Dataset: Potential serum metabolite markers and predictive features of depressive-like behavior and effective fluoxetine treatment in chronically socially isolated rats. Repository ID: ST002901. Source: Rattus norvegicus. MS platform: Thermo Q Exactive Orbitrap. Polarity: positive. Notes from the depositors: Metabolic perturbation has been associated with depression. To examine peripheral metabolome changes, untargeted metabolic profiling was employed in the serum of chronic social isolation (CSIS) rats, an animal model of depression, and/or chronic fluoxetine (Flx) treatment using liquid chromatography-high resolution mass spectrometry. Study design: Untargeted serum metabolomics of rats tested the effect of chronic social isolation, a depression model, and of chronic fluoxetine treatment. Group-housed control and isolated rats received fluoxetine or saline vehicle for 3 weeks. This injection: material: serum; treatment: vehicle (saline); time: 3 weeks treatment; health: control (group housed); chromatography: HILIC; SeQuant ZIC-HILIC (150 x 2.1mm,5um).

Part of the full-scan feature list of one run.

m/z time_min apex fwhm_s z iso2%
64.0159 19.26 8.5e5 63 - -
105.0421 19.26 8.3e5 40 - -
130.0860 19.26 3.7e5 30 - -
146.1649 19.26 2.7e5 264 - -
240.1055 19.26 9.5e4 456 - -
174.1597 19.26 3.1e4 20 - -
100.0790 19.26 2.9e4 17 - -
270.9769 19.26 2.8e4 132 - -
195.0872 19.26 2.1e4 63 - -
154.0971 19.26 1.6e4 23 - -
88.0755 19.32 1.1e6 56 - -
90.0912 19.32 7.2e5 86 - -
141.1131 19.32 2.6e5 46 - -
90.9765 19.32 2.0e5 241 - -
100.1118 19.32 9.3e4 817 - -
156.0418 19.32 4.2e4 66 - -
105.0697 19.32 2.6e4 453 - -
82.9448 19.32 2.6e4 159 - -
394.2997 19.32 2.4e4 126 - -
202.1223 19.32 2.3e4 274 - -
346.2592 19.32 2.0e4 13 - -
149.0594 19.32 1.7e4 139 - -
128.0153 19.32 1.7e4 40 - -
188.1277 19.32 1.7e4 26 - -
239.0891 19.32 1.7e4 73 - -
133.0856 19.32 1.7e4 66 - -
163.1325 19.43 1.8e4 99 - -
112.0864 19.48 6.7e5 26 - -
83.0579 19.48 4.0e5 40 - -
252.1255 19.48 5.4e4 13 - -
74.0942 19.48 1.7e4 37 - -
117.0656 19.48 1.7e4 30 - -
113.0898 19.54 1.2e5 10 - -
128.0703 19.59 3.0e5 158 - -
83.0550 19.59 8.6e4 16 - -
83.0513 19.59 7.3e4 16 - -
83.0667 19.59 6.6e4 33 - -
131.1288 19.59 5.7e4 16 - -
126.0911 19.59 3.4e4 179 - -
134.0809 19.59 2.2e4 301 - -
286.2368 19.59 1.7e4 56 - -
388.3411 19.65 3.9e4 327 - -
368.4237 19.65 2.1e4 43 - -
161.1280 19.65 1.7e4 20 - -
300.2007 19.65 1.7e4 116 - -
102.0547 19.70 2.9e5 83 - -
112.0822 19.70 2.4e5 13 - -
112.0900 19.70 2.2e5 13 - -
82.0479 19.70 2.1e5 30 - -
112.0916 19.70 1.3e5 13 - -
134.0685 19.70 8.9e4 16 - -
238.1087 19.70 5.3e4 384 - -
68.0495 19.70 5.0e4 20 - -
83.0402 19.70 4.3e4 46 - -
96.0572 19.70 3.3e4 16 - -
82.0524 19.70 2.8e4 46 - -
222.1484 19.70 2.4e4 189 - -
184.1441 19.70 2.2e4 188 - -
101.0610 19.70 2.1e4 172 - -
188.1753 19.75 1.6e6 17 1 -
118.0860 19.75 1.4e6 63 - -
125.0150 19.75 5.7e5 489 - -
84.0572 19.75 4.2e5 172 - -
113.0837 19.75 4.0e5 16 - -
60.0446 19.75 2.8e5 221 - -
215.0347 19.75 2.5e5 16 - -
136.0866 19.75 2.1e5 16 - -
285.0874 19.75 2.0e5 16 - -
168.1227 19.75 1.6e5 535 - -
217.0329 19.75 1.1e5 16 - -
152.0703 19.75 6.6e4 552 - -
163.0305 19.75 5.0e4 602 - -
165.0098 19.75 3.5e4 476 - -
128.0815 19.75 3.2e4 456 - -
174.0082 19.75 3.0e4 13 - -
127.0499 19.75 2.5e4 294 - -
121.1009 19.75 1.8e4 30 - -
166.1223 19.81 2.1e4 136 - -
208.1328 19.81 2.0e4 291 - -
103.1227 19.92 1.8e5 13 - -
391.2832 19.92 6.7e4 466 - -
134.0631 19.92 2.2e4 423 - -
89.0594 19.92 2.1e4 420 - -
88.0755 19.98 1.2e6 437 1 -
61.0398 19.98 1.0e6 245 - -
90.0912 19.98 7.4e5 175 - -
123.0550 19.98 7.0e5 119 - -
130.1588 19.98 6.9e5 304 - -
90.0548 19.98 6.4e5 53 - -
130.0860 19.98 4.0e5 73 - -
60.0558 19.98 3.0e5 86 - -
114.0911 19.98 2.8e5 129 - -
61.0286 19.98 2.3e5 535 - -
159.1489 19.98 2.3e5 17 - -
96.0442 19.98 1.8e5 698 - -
100.0721 19.98 3.3e4 211 - -
136.0479 19.98 2.4e4 69 - -
165.0276 19.98 2.3e4 59 - -
112.0391 19.98 2.1e4 350 - -
94.0619 19.98 1.7e4 23 - -
